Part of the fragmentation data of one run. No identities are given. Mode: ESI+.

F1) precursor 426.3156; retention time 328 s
++++ (> 60 %): m/z 373.268
+++ (25–60 %): m/z 355.257
++ (5–25 %): m/z 81.069 / 93.069 / 95.084 / 105.068 / 107.084 / 119.084 / 121.100 / 133.099 / 145.099 / 147.115 / 159.115 / 161.130 / 165.088 / 199.145 / 213.160 / 247.166 / 261.180
+ (≤ 5 %): m/z 55.054 / 67.053 / 79.053 / 91.053 / 109.100 / 131.084 / 135.115 / 157.099 / 171.114 / 173.130 / 185.130 / 207.134 / 211.144 / 225.160 / 231.170 / 259.165 / 337.247

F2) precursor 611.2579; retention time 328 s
++++ (> 60 %): m/z 180.099
+++ (25–60 %): m/z 126.020 / 335.232 / 478.255 / 514.275
++ (5–25 %): m/z 124.074 / 138.089 / 148.073 / 157.099 / 166.084 / 167.087 / 169.100 / 183.114 / 208.061 / 209.129 / 227.140 / 253.155 / 293.182 / 294.185 / 303.165 / 305.181 / 317.222 / 353.242 / 460.243 / 496.266 / 531.301
+ (≤ 5 %): m/z 83.084 / 108.079 / 150.089 / 159.115 / 168.101 / 181.102 / 185.130 / 197.130 / 199.145 / 235.144

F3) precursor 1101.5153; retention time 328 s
++++ (> 60 %): m/z 126.020 / 462.260 / 498.280
+++ (25–60 %): m/z 209.129 / 319.237 / 337.247 / 480.269 / 516.290 / 533.317
++ (5–25 %): m/z 70.064 / 81.069 / 95.084 / 105.068 / 107.084 / 108.010 / 119.084 / 133.099 / 135.115 / 145.099 / 147.115 / 157.099 / 159.115 / 171.114 / 180.099 / 183.115 / 185.130 / 187.145 / 199.145 / 208.061 / 211.145 / 213.160 / 225.160 / 227.139 / 227.175 / 241.191 / 613.275

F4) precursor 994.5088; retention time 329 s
++++ (> 60 %): m/z 355.258 / 373.268
+++ (25–60 %): m/z 408.304
++ (5–25 %): m/z 81.069 / 95.084 / 105.068 / 107.084 / 119.084 / 133.099 / 145.099 / 147.115 / 159.114 / 199.145 / 213.161 / 227.176 / 337.247 / 391.278
+ (≤ 5 %): m/z 93.069 / 101.058 / 109.100 / 121.099 / 131.084 / 135.115 / 157.099 / 171.114 / 173.130 / 185.130 / 215.176 / 241.191 / 245.150 / 247.165 / 261.180 / 319.237 / 426.315 / 506.272 / 781.547

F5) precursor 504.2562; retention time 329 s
++++ (> 60 %): m/z 371.252
+++ (25–60 %): m/z 353.242 / 424.299
++ (5–25 %): m/z 81.069 / 93.069 / 95.084 / 105.068 / 107.084 / 119.084 / 133.099 / 145.099 / 157.099 / 159.115 / 171.114 / 185.130 / 197.129 / 211.145 / 335.232 / 389.264 / 406.290
+ (≤ 5 %): m/z 55.054 / 101.058 / 121.099 / 123.079 / 131.084 / 143.084 / 147.115 / 169.099 / 173.130 / 183.114 / 199.145 / 209.130 / 229.155 / 243.172 / 245.150 / 259.165

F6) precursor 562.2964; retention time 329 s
++++ (> 60 %): m/z 429.293 / 482.340
+++ (25–60 %): m/z 411.283
++ (5–25 %): m/z 81.069 / 93.069 / 95.084 / 105.068 / 107.084 / 119.084 / 121.099 / 133.099 / 145.099 / 157.099 / 159.114 / 171.115 / 173.130 / 183.115 / 197.130 / 393.272
+ (≤ 5 %): m/z 67.053 / 79.053 / 109.100 / 123.079 / 131.084 / 135.115 / 143.084 / 147.114 / 169.098 / 185.129 / 187.146 / 211.144 / 225.161 / 229.156 / 239.175 / 253.191 / 269.186

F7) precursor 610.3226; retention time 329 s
++++ (> 60 %): m/z 166.084
+++ (25–60 %): m/z 108.079 / 148.074 / 150.089 / 168.100 / 291.166 / 293.182
++ (5–25 %): m/z 83.084 / 106.064 / 124.074 / 126.089 / 149.077 / 151.093 / 167.087 / 169.103 / 180.099 / 181.103 / 275.171 / 292.169 / 294.185 / 303.166
+ (≤ 5 %): m/z 55.054 / 109.083 / 120.079 / 138.090 / 273.156 / 304.170 / 484.235

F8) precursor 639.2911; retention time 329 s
++++ (> 60 %): m/z 301.151 / 429.159
+++ (25–60 %): m/z 124.074 / 148.074 / 328.136 / 431.174 / 639.289
++ (5–25 %): m/z 120.079 / 136.074 / 138.090 / 162.090 / 164.068 / 166.084 / 180.099 / 206.078 / 213.099 / 227.115 / 229.131 / 241.130 / 255.145 / 257.125 / 269.124 / 271.140 / 273.156 / 283.140 / 284.148 / 285.119 / 289.153 / 329.145 / 385.169 / 413.164 / 430.190 / 514.248 / 516.226 / 603.273 / 621.280

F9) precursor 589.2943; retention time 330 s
++++ (> 60 %): m/z 346.186 / 464.211 / 589.294
+++ (25–60 %): m/z 333.179 / 348.202 / 465.219
++ (5–25 %): m/z 211.120 / 299.135 / 301.151 / 318.155 / 332.171 / 392.191 / 405.199 / 406.207 / 421.229 / 466.226
+ (≤ 5 %): m/z 108.079 / 121.087 / 132.079 / 134.095 / 136.074 / 180.099 / 182.079 / 198.112 / 253.130 / 255.111 / 269.124 / 297.121 / 317.148 / 331.165 / 341.144 / 355.260 / 362.219 / 404.191 / 447.210 / 450.198

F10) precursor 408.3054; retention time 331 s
++++ (> 60 %): m/z 355.258
+++ (25–60 %): m/z 373.268
++ (5–25 %): m/z 81.069 / 93.069 / 95.084 / 105.069 / 107.084 / 119.084 / 121.100 / 131.084 / 133.100 / 145.099 / 147.115 / 157.099 / 159.115 / 171.115 / 185.130 / 199.146 / 213.161
+ (≤ 5 %): m/z 55.054 / 67.053 / 79.053 / 91.053 / 101.058 / 109.100 / 135.115 / 143.084 / 161.130 / 173.131 / 211.146 / 215.176 / 227.177 / 241.192 / 313.211 / 319.237 / 337.248

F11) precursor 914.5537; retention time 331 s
++++ (> 60 %): m/z 355.258 / 373.268
+++ (25–60 %): m/z 408.305
++ (5–25 %): m/z 81.069 / 93.069 / 95.084 / 105.069 / 107.084 / 119.084 / 121.099 / 133.100 / 145.099 / 147.115 / 159.115 / 199.145 / 213.161 / 391.278 / 426.315
+ (≤ 5 %): m/z 79.053 / 101.058 / 109.100 / 131.084 / 135.115 / 157.099 / 161.131 / 171.114 / 173.130 / 185.130 / 209.130 / 227.176 / 241.192 / 245.150 / 247.166 / 261.181 / 319.237 / 337.248

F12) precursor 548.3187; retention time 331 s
++++ (> 60 %): m/z 397.304 / 415.315
+++ (25–60 %): m/z 468.362
++ (5–25 %): m/z 67.053 / 81.069 / 93.069 / 95.084 / 105.068 / 107.084 / 109.100 / 119.084 / 121.100 / 131.084 / 133.099 / 143.084 / 145.099 / 147.115 / 157.099 / 159.115 / 171.115 / 173.130 / 185.129 / 197.130 / 211.145 / 253.191 / 379.294 / 433.325 / 451.337
+ (≤ 5 %): m/z 55.054 / 69.069 / 79.053 / 169.099 / 183.114 / 199.145 / 225.162 / 271.201

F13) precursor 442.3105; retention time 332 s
++++ (> 60 %): m/z 353.242 / 371.252 / 389.263
++ (5–25 %): m/z 55.054 / 79.053 / 81.069 / 91.053 / 93.069 / 95.084 / 101.058 / 105.069 / 107.084 / 109.100 / 119.084 / 121.099 / 131.084 / 133.099 / 135.115 / 143.084 / 145.099 / 147.115 / 157.099 / 159.115 / 169.099 / 171.114 / 183.114 / 185.130 / 197.130 / 199.145 / 209.130 / 211.146 / 225.160 / 229.156 / 245.150 / 335.233 / 407.273

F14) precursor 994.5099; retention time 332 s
++++ (> 60 %): m/z 355.258 / 373.268
++ (5–25 %): m/z 81.069 / 95.084 / 105.068 / 107.084 / 119.084 / 133.100 / 145.099 / 147.115 / 159.115 / 199.146 / 213.161 / 391.279 / 408.305
+ (≤ 5 %): m/z 70.064 / 93.068 / 109.100 / 121.100 / 131.084 / 135.115 / 157.099 / 161.130 / 173.130 / 185.130 / 227.175 / 241.191 / 245.150 / 247.166 / 261.181 / 313.212 / 319.236 / 337.246 / 426.315 / 506.271 / 781.546

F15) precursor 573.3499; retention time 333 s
++++ (> 60 %): m/z 520.302
+++ (25–60 %): m/z 502.291
++ (5–25 %): m/z 55.054 / 67.053 / 81.069 / 93.069 / 95.048 / 95.084 / 97.100 / 105.068 / 107.084 / 109.100 / 119.084 / 121.099 / 126.020 / 131.083 / 133.099 / 136.073 / 143.083 / 145.099 / 147.115 / 157.099 / 159.115 / 161.130 / 173.130 / 185.130 / 197.130 / 199.144 / 209.130 / 251.176 / 253.191 / 269.186 / 349.283 / 367.294 / 377.277 / 395.288

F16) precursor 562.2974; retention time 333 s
++++ (> 60 %): m/z 429.294
+++ (25–60 %): m/z 482.341
++ (5–25 %): m/z 81.069 / 93.068 / 95.084 / 105.069 / 107.084 / 119.084 / 121.100 / 133.100 / 145.099 / 157.099 / 159.114 / 393.271 / 411.284
+ (≤ 5 %): m/z 79.053 / 91.053 / 109.100 / 131.084 / 135.115 / 143.084 / 147.115 / 169.098 / 171.114 / 173.130 / 183.114 / 185.130 / 187.146 / 197.130 / 199.146 / 211.145 / 225.160 / 229.156 / 243.171 / 253.191 / 269.186

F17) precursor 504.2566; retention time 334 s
++++ (> 60 %): m/z 371.252
+++ (25–60 %): m/z 353.242 / 424.299
++ (5–25 %): m/z 67.053 / 81.069 / 93.069 / 95.084 / 105.069 / 107.084 / 119.084 / 143.083 / 145.099 / 157.099 / 159.115 / 169.099 / 171.114 / 185.130 / 197.130 / 199.145 / 211.145 / 335.232 / 389.263 / 406.289
+ (≤ 5 %): m/z 55.054 / 109.100 / 121.099 / 123.079 / 131.084 / 133.099 / 147.115 / 173.130 / 183.115 / 223.145 / 225.161 / 229.156 / 259.166

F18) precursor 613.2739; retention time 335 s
++++ (> 60 %): m/z 126.020 / 462.261 / 480.271
+++ (25–60 %): m/z 209.130 / 337.248 / 498.282
++ (5–25 %): m/z 55.054 / 81.069 / 93.069 / 95.084 / 105.069 / 107.084 / 108.010 / 109.100 / 119.084 / 121.100 / 131.084 / 133.100 / 143.083 / 145.099 / 147.115 / 157.099 / 159.115 / 169.099 / 171.115 / 183.115 / 185.130 / 199.146 / 208.061 / 211.145 / 213.161 / 225.160 / 227.140 / 227.176 / 319.237 / 516.293

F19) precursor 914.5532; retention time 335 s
++++ (> 60 %): m/z 355.258 / 373.268
++ (5–25 %): m/z 81.069 / 95.084 / 105.068 / 107.084 / 119.084 / 133.099 / 145.099 / 147.115 / 159.115 / 199.145 / 213.161 / 391.278 / 408.304
+ (≤ 5 %): m/z 93.069 / 109.100 / 121.099 / 131.084 / 135.115 / 157.099 / 161.130 / 171.114 / 173.130 / 185.130 / 187.146 / 211.145 / 227.176 / 231.171 / 241.191 / 245.150 / 247.166 / 261.181 / 319.238 / 337.247 / 506.273

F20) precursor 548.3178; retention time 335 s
++++ (> 60 %): m/z 397.304 / 468.362
+++ (25–60 %): m/z 379.294 / 415.315
++ (5–25 %): m/z 67.053 / 69.069 / 81.069 / 93.069 / 95.084 / 105.069 / 107.084 / 109.100 / 119.084 / 121.100 / 131.084 / 133.099 / 143.084 / 145.099 / 147.115 / 157.099 / 159.115 / 161.130 / 169.099 / 171.114 / 173.131 / 197.129 / 199.146 / 211.146 / 253.191 / 269.185 / 271.202 / 297.218
+ (≤ 5 %): m/z 183.114 / 185.130 / 225.160 / 433.324

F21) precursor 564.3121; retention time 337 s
++++ (> 60 %): m/z 413.299 / 431.309
++ (5–25 %): m/z 67.053 / 79.053 / 81.069 / 85.027 / 93.069 / 95.084 / 105.068 / 107.084 / 109.100 / 119.084 / 121.100 / 126.020 / 131.084 / 133.099 / 135.115 / 145.099 / 147.115 / 157.099 / 159.114 / 161.130 / 171.114 / 173.130 / 185.130 / 187.145 / 199.145 / 213.161 / 227.177 / 241.191 / 255.207 / 395.289 / 449.319 / 484.353
+ (≤ 5 %): m/z 91.053 / 143.084

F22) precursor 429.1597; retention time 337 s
++++ (> 60 %): m/z 165.089 / 429.159
+++ (25–60 %): m/z 166.092 / 301.151
++ (5–25 %): m/z 67.053 / 81.069 / 95.084 / 101.022 / 109.100 / 119.083 / 123.115 / 137.094 / 145.099 / 227.151 / 241.130 / 255.145 / 269.124 / 273.156 / 276.123 / 284.148 / 285.120 / 295.140 / 300.143 / 328.137 / 329.145 / 355.160 / 357.263 / 375.272 / 401.164
+ (≤ 5 %): m/z 73.027 / 107.084 / 121.099 / 299.136 / 383.154 / 411.145 / 411.282

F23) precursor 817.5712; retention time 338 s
++++ (> 60 %): m/z 355.258 / 373.268
+++ (25–60 %): m/z 159.115
++ (5–25 %): m/z 55.054 / 67.053 / 79.053 / 81.069 / 91.053 / 93.069 / 95.084 / 101.058 / 105.068 / 107.084 / 109.100 / 119.084 / 121.100 / 131.084 / 133.099 / 135.115 / 145.099 / 147.115 / 149.130 / 157.099 / 161.130 / 171.115 / 173.130 / 175.146 / 185.130 / 187.146 / 199.145 / 213.161 / 337.247
+ (≤ 5 %): m/z 99.043 / 207.136 / 227.176 / 319.238

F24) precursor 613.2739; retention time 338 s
++++ (> 60 %): m/z 126.020 / 462.260
+++ (25–60 %): m/z 337.247 / 480.271 / 498.281
++ (5–25 %): m/z 81.069 / 93.069 / 95.084 / 105.068 / 107.084 / 109.100 / 119.084 / 121.100 / 131.084 / 133.099 / 145.099 / 147.115 / 157.099 / 159.115 / 171.115 / 183.114 / 185.130 / 199.145 / 208.061 / 209.130 / 211.145 / 213.161 / 225.161 / 227.140 / 227.175 / 319.237 / 516.291
+ (≤ 5 %): m/z 55.054 / 143.084 / 169.099 / 533.319

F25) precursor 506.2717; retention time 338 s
++++ (> 60 %): m/z 355.258 / 373.268
++ (5–25 %): m/z 79.053 / 81.069 / 93.069 / 95.084 / 105.068 / 107.084 / 109.100 / 119.084 / 121.099 / 131.084 / 133.099 / 135.115 / 143.084 / 145.099 / 147.115 / 157.099 / 159.115 / 171.115 / 185.130 / 199.145 / 213.161
+ (≤ 5 %): m/z 55.054 / 67.053 / 91.053 / 101.058 / 161.130 / 173.130 / 187.146 / 201.161 / 211.145 / 227.175 / 247.166 / 319.236 / 337.246

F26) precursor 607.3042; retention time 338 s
++++ (> 60 %): m/z 301.150
+++ (25–60 %): m/z 166.084 / 180.099
++ (5–25 %): m/z 124.074 / 148.074 / 273.156 / 291.166 / 303.166 / 305.146
+ (≤ 5 %): m/z 106.064 / 120.079 / 138.089 / 214.143 / 227.115 / 241.131 / 242.138 / 245.124 / 257.125 / 259.140 / 285.118 / 287.134 / 359.156 / 470.221 / 482.221 / 589.291 / 607.302

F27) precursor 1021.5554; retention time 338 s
++++ (> 60 %): m/z 126.020 / 337.248 / 462.260 / 498.281
+++ (25–60 %): m/z 159.115 / 209.130 / 227.140 / 319.237 / 355.258 / 480.271 / 516.291 / 533.318
++ (5–25 %): m/z 81.069 / 93.069 / 95.084 / 105.068 / 107.084 / 109.100 / 119.084 / 131.083 / 133.100 / 135.115 / 143.084 / 145.100 / 147.115 / 157.099 / 161.130 / 171.114 / 185.130 / 199.145 / 208.061 / 211.145 / 213.161 / 227.175 / 241.191 / 373.268

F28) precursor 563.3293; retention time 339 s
++++ (> 60 %): m/z 85.027 / 563.328
+++ (25–60 %): m/z 126.020
++ (5–25 %): m/z 60.080 / 67.053 / 69.069 / 79.053 / 81.069 / 83.084 / 93.069 / 95.084 / 107.084 / 121.100 / 135.115 / 144.100 / 438.315
+ (≤ 5 %): m/z 55.054 / 57.033 / 91.053 / 105.069 / 108.010 / 109.100 / 111.079 / 119.084 / 131.084 / 133.099 / 147.115 / 149.130 / 159.115 / 161.130 / 162.110 / 277.213 / 402.223 / 430.297 / 437.329 / 483.343

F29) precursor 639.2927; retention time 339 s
++++ (> 60 %): m/z 301.150
+++ (25–60 %): m/z 429.159 / 431.175 / 639.292
++ (5–25 %): m/z 101.022 / 124.074 / 148.074 / 164.105 / 166.084 / 180.100 / 209.125 / 214.143 / 227.115 / 229.130 / 241.130 / 242.137 / 243.146 / 255.146 / 257.125 / 269.125 / 271.140 / 273.120 / 273.156 / 284.149 / 285.120 / 289.151 / 303.131 / 328.137 / 329.144 / 353.144 / 355.160 / 371.155 / 401.164 / 413.165 / 516.226 / 621.283

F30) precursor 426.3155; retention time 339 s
++++ (> 60 %): m/z 355.258 / 373.268
++ (5–25 %): m/z 55.054 / 67.053 / 79.053 / 81.069 / 91.053 / 93.069 / 95.084 / 105.068 / 107.084 / 109.100 / 119.084 / 121.099 / 131.084 / 133.099 / 135.115 / 145.099 / 147.115 / 157.099 / 159.115 / 161.130 / 165.089 / 171.114 / 173.130 / 175.146 / 185.130 / 199.145 / 211.145 / 213.161 / 247.166 / 337.248
+ (≤ 5 %): m/z 101.058 / 149.131 / 207.135 / 319.237

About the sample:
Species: Mus musculus
MS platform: Q Exactive
Title: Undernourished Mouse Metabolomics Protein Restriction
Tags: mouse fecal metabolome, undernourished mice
